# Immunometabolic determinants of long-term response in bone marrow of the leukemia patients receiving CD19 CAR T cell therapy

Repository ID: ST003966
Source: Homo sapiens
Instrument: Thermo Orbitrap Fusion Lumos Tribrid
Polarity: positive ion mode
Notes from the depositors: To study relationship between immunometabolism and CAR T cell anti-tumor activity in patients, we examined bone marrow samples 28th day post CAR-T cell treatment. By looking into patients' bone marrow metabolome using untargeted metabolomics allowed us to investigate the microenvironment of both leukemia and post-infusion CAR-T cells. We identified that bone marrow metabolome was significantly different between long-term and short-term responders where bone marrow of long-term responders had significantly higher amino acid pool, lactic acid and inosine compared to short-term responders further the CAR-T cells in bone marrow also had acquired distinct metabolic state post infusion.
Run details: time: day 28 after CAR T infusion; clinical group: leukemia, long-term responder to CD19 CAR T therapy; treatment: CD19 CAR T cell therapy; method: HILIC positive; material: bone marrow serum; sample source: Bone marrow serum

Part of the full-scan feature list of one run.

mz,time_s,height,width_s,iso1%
271.014,2,1.1e6,4,-
555.889,2,1.1e6,1,-
253.105,2,1.0e6,49,16
311.185,2,8.1e5,3,13
276.196,2,8.0e5,3,-
97.040,2,7.9e5,29,-
163.133,2,6.2e5,1,-
328.267,2,4.6e5,1,-
283.079,2,4.3e5,3,-
329.005,2,4.0e5,1,-
301.089,2,3.3e5,49,-
135.044,2,3.3e5,12,-
294.206,2,3.2e5,8,-
107.085,2,3.0e5,6,-
267.084,2,3.0e5,57,-
209.117,2,2.8e5,3,-
152.071,2,2.7e5,7,-
346.277,2,2.7e5,3,-
89.060,2,2.7e5,3,-
228.232,2,2.5e5,4,-
256.264,2,2.4e5,1,-
227.201,2,2.4e5,8,-
111.080,2,2.4e5,8,-
130.086,2,2.3e5,15,-
183.102,2,2.2e5,5,-
293.175,2,2.0e5,4,-
354.227,2,2.0e5,8,-
295.190,2,2.0e5,5,-
142.123,2,1.9e5,54,-
135.080,2,1.9e5,5,-
304.230,2,1.9e5,3,-
163.075,2,1.9e5,4,-
578.906,2,1.9e5,5,-
226.123,2,1.8e5,4,-
117.070,2,1.8e5,4,-
116.071,2,1.7e5,27,-
84.081,2,1.7e5,6,-
125.096,2,1.7e5,7,-
93.070,2,1.6e5,5,-
574.911,2,1.6e5,3,-
214.180,2,1.6e5,15,-
221.117,2,1.5e5,4,-
316.115,2,1.5e5,28,-
255.123,2,1.5e5,3,-
74.096,3,1.5e6,3,-
194.118,3,1.5e6,9,-
209.154,3,8.6e5,7,-
380.168,3,6.3e5,56,-
109.101,3,4.8e5,8,-
148.097,3,4.7e5,36,-
172.133,3,4.5e5,6,-
203.062,3,4.2e5,57,-
248.128,3,4.1e5,57,-
173.132,3,3.9e5,14,-
191.143,3,3.0e5,7,-
212.164,3,2.9e5,9,-
168.983,3,2.8e5,49,-
149.060,3,2.6e5,4,-
291.126,3,2.2e5,6,-
379.174,3,1.8e5,49,-
153.091,3,1.8e5,8,-
193.159,3,1.7e5,6,-
237.112,3,1.6e5,3,-
338.158,3,3.7e5,53,-
92.037,3,2.7e5,9,-
109.065,3,2.3e5,56,-
403.136,3,2.0e5,15,-
198.149,3,2.0e5,17,-
250.179,3,1.7e5,6,-
245.194,3,1.6e5,9,-
102.128,4,7.0e5,7,-
222.113,4,5.3e5,9,-
178.288,4,4.3e5,4,-
125.071,4,3.8e5,55,-
227.184,4,3.4e5,8,-
232.998,4,3.4e5,49,-
267.142,4,2.8e5,54,-
106.086,5,2.6e5,49,-
332.149,5,2.0e5,10,-
396.199,5,1.7e5,22,-
230.175,5,1.7e5,13,-
157.975,5,1.6e5,7,-
349.135,5,1.6e5,48,-
74.096,5,1.5e6,6,-
124.087,5,1.5e6,3,-
533.255,5,7.5e5,56,-
537.191,5,3.3e5,51,-
170.118,5,2.8e5,51,-
214.988,5,2.5e5,49,-
575.255,5,2.3e5,56,37
207.124,5,2.3e5,55,-
299.074,5,1.8e5,30,-
195.138,5,1.7e5,8,-
104.107,6,4.9e5,25,-
268.998,6,3.4e5,10,-
261.131,6,3.2e5,2,-
158.964,6,3.1e5,10,-
186.994,6,3.1e5,5,-
128.071,6,2.6e5,57,-
313.236,6,1.6e5,43,-
112.076,6,5.2e5,56,-
279.142,6,5.0e5,56,15
258.206,7,3.6e5,56,-
124.087,7,1.5e6,7,-
199.001,7,4.3e5,54,-
178.290,7,4.2e5,2,-
250.025,8,3.9e5,49,-
247.167,9,2.1e5,56,-
274.274,9,1.9e5,49,-
287.110,9,1.8e5,54,-
264.173,10,4.2e5,14,-
217.105,10,6.6e5,14,-
186.995,10,2.0e5,6,-
178.288,11,3.6e5,4,-
228.020,12,5.2e5,49,-
397.963,12,1.8e5,49,-
310.201,15,1.6e5,49,-
305.269,16,3.1e5,56,-
416.264,16,2.9e5,56,-
74.096,17,1.4e6,5,-
264.146,17,4.7e5,54,-
186.995,17,2.2e5,9,-
102.128,21,6.5e5,5,-
377.166,21,1.2e6,59,-
171.149,21,4.3e5,58,-
266.139,22,1.6e6,59,-
247.088,22,1.9e5,54,-
74.096,23,1.5e6,5,-
253.021,23,7.6e5,48,-
229.004,23,1.7e6,49,-
150.099,23,2.2e5,53,-
102.128,24,6.4e5,2,-
166.097,24,4.6e5,54,-
234.149,24,1.9e5,56,-
80.131,25,4.2e5,58,-
208.999,25,2.6e5,49,-
149.096,26,1.8e6,54,-
264.173,26,4.5e5,21,-
178.289,26,3.7e5,5,-
111.055,26,2.2e5,55,-
300.202,26,1.8e5,56,-
288.253,27,1.8e6,56,-
74.096,27,1.3e6,3,-
261.160,27,3.3e5,57,-
205.134,27,2.4e5,57,-
251.185,27,2.2e5,54,-
124.087,29,1.5e6,5,-
147.055,29,4.2e5,54,-
350.158,29,4.1e5,56,-
289.257,30,3.7e5,51,-
214.144,30,1.6e5,54,-
262.144,30,6.8e5,54,-
277.155,30,1.7e5,54,-
97.040,33,5.5e5,24,-
147.080,33,4.1e5,57,-
506.274,33,1.6e5,52,-
124.087,34,1.6e6,5,-
139.123,34,5.8e5,59,-
254.018,34,2.1e5,49,-
250.144,34,1.8e5,53,-
264.176,34,5.5e5,54,-
102.128,35,7.0e5,7,13
230.140,35,3.4e5,56,-
210.009,35,3.0e5,48,-
230.004,36,1.7e5,42,-
362.157,36,3.5e5,57,-
137.071,36,1.6e5,53,-
74.096,37,1.4e6,7,-
123.100,37,5.5e5,59,-
283.175,37,2.2e5,36,-
81.045,37,6.2e5,59,-
97.076,37,6.1e5,58,-
99.055,37,4.7e5,8,-
165.113,37,4.1e5,55,-
113.071,37,4.1e5,4,-
95.060,37,2.4e5,49,-
112.087,37,2.3e5,4,-
146.980,38,2.9e5,55,-
363.180,38,1.8e5,47,-
104.992,38,5.4e5,4,-
268.998,38,4.0e5,2,-
151.096,38,3.8e5,56,-
186.995,38,3.4e5,13,-
280.154,40,3.7e5,58,-
211.993,40,3.7e5,49,-
242.212,40,1.9e5,56,-
102.128,41,7.1e5,8,-
322.970,42,1.7e5,15,-
491.283,42,1.7e5,42,-
335.011,43,1.7e6,3,-
266.165,43,9.3e5,54,-
339.966,43,2.6e5,2,-
124.087,44,1.7e6,6,-
424.363,44,1.6e5,13,-
74.096,45,1.5e6,6,-
114.091,45,1.1e6,19,-
429.373,45,7.0e5,4,38
279.093,45,3.7e5,55,-
102.128,46,8.4e5,16,-
511.345,46,4.2e5,2,-
